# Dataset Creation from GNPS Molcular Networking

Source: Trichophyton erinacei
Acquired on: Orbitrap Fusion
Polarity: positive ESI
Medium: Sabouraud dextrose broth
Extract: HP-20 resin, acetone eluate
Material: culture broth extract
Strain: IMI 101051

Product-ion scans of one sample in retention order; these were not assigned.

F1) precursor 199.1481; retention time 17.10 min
86.1021 100
131.1050 16
136.1391 62
143.1181 17
153.1271 44
154.1021 29
170.0341 30
171.0951 38
172.0780 12
181.1411 20

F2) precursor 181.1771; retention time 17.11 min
68.0371 4
70.0061 12
86.1141 49
110.1051 7
113.1160 13
114.0001 4
136.1581 12
153.0821 100
154.0760 9
165.0571 13

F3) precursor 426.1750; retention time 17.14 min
309.0910 24
310.0370 4
327.1280 10
332.1241 6
378.1570 100
379.1880 24
380.1560 37
381.1510 10
408.1620 43
409.1461 11

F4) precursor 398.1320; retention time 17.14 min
279.0560 4
285.0820 23
298.1771 5
308.2421 8
309.0391 10
312.2041 9
313.2180 22
326.0961 49
380.1721 100
381.0741 15

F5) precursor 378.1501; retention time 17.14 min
233.0521 11
234.0961 5
261.0461 77
262.0171 46
279.1560 21
280.1880 10
316.0710 5
332.1641 100
333.1610 64
333.7970 7

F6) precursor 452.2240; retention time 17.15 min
313.2291 18
331.2841 44
332.2191 10
406.1320 10
407.0921 13
423.2141 13
425.1750 11
433.2901 12
434.2140 100
435.2010 29

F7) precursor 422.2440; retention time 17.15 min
291.1561 15
305.2461 6
308.1320 7
309.1271 10
337.0731 34
338.0911 9
376.1550 100
377.1761 46
404.1971 17
405.1270 6

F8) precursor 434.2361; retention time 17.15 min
187.0431 36
292.0790 46
308.1030 44
310.0681 25
313.2800 100
314.2041 34
388.2211 31
406.1230 43
416.3000 100
417.2910 33

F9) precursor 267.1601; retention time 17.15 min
170.0961 71
171.1340 15
182.0651 56
199.1551 31
211.1631 19
221.1281 15
239.1601 100
240.1510 30
249.1501 56
250.1420 16

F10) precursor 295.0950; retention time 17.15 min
198.0710 5
226.0371 8
249.1001 8
250.0950 5
266.1270 14
267.0790 46
268.0350 10
276.0941 7
277.1181 100
278.0011 15

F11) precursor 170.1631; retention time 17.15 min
91.1031 100
142.0140 8
143.0661 20
153.0391 35
153.9791 10
155.0861 7
166.0550 6

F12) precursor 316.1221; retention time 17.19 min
131.0251 18
167.0521 19
168.0591 97
169.0091 27
180.0930 36
181.0491 26
225.1151 28
270.1691 100
271.1911 27
288.1301 23

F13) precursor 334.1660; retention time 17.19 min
168.1231 9
185.0111 5
260.1601 6
270.1301 7
288.1320 100
289.1001 27
306.1820 9
316.0741 19
317.0951 5

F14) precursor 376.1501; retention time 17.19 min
289.1761 10
330.1411 67
331.0930 31
332.1581 16
346.1771 23
347.1730 27
348.1211 11
357.1320 11
358.0991 100
359.0481 26

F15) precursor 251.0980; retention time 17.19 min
140.1250 30
152.1331 5
167.0451 14
183.0971 16
195.0871 10
223.1530 100

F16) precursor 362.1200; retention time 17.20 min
233.0711 59
234.0701 12
261.0851 100
262.1320 21
316.1360 11
317.1360 12
318.1801 10
334.1371 12
335.1201 30
343.1711 10

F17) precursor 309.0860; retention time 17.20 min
261.1201 8
263.0661 6
281.0641 100
282.0471 26
299.1131 36
300.1221 10

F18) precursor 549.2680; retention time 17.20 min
435.3060 20
502.2410 17
503.2340 27
504.2330 23
520.1561 29
521.2690 48
522.2090 31
530.2770 50
531.2841 100
532.2440 68

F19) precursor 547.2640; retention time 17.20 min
434.1471 23
435.2521 26
486.0961 17
501.2061 29
502.1841 27
512.1241 20
519.3071 72
520.2540 41
529.2740 100
530.2491 89

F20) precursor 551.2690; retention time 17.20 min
366.2041 22
419.2801 14
504.2381 15
505.2131 25
506.1521 19
522.2631 52
523.1821 44
532.2640 100
533.3181 83
534.2391 16

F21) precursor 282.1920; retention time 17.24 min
167.1301 33
168.0940 50
169.0651 32
180.1061 77
182.1151 48
226.0911 100
227.0751 18
236.1361 100
237.1500 21
254.1541 52

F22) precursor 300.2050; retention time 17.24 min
168.0961 7
185.1141 7
186.1210 4
198.0971 7
226.1891 6
236.1461 4
254.1551 100
255.1850 16
272.1871 5
282.1820 13

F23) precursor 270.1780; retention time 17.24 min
155.0891 21
156.0891 12
168.0871 26
169.1011 4
214.0671 80
215.0220 12
224.2041 100
225.1400 17
242.1841 5

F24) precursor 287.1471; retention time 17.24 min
174.0701 14
202.0931 57
202.9801 7
219.1140 100
220.0821 21
231.0961 50
232.1300 6
245.0911 7
269.1450 32
270.0700 10

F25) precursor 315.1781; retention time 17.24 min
244.0670 9
269.2981 12
270.1051 20
273.0090 8
286.2691 15
287.1571 100
288.1351 29
296.1880 21
297.1991 25
298.0400 18

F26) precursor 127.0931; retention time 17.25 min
70.0130 16
82.0981 45
98.0781 8
99.1091 100

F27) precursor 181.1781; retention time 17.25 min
70.0061 10
86.0231 43
110.1341 15
113.0741 15
124.1271 8
136.1081 8
153.0721 100
154.0421 13
163.1541 11
165.1181 13

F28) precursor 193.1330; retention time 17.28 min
69.9980 39
105.0041 19
108.8740 15
138.0951 22
152.0451 36
164.0770 29
165.0700 53
166.0980 100
166.9840 19
175.1460 33

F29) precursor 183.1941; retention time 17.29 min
70.0220 5
127.0760 8
138.1321 98
139.1091 9
155.1331 100
156.0651 21

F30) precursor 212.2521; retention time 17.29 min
68.9841 36
72.0771 100
83.0220 65
97.1140 40
158.9781 17
169.0981 37
171.0830 25
184.0691 22
184.9451 17
195.9611 18
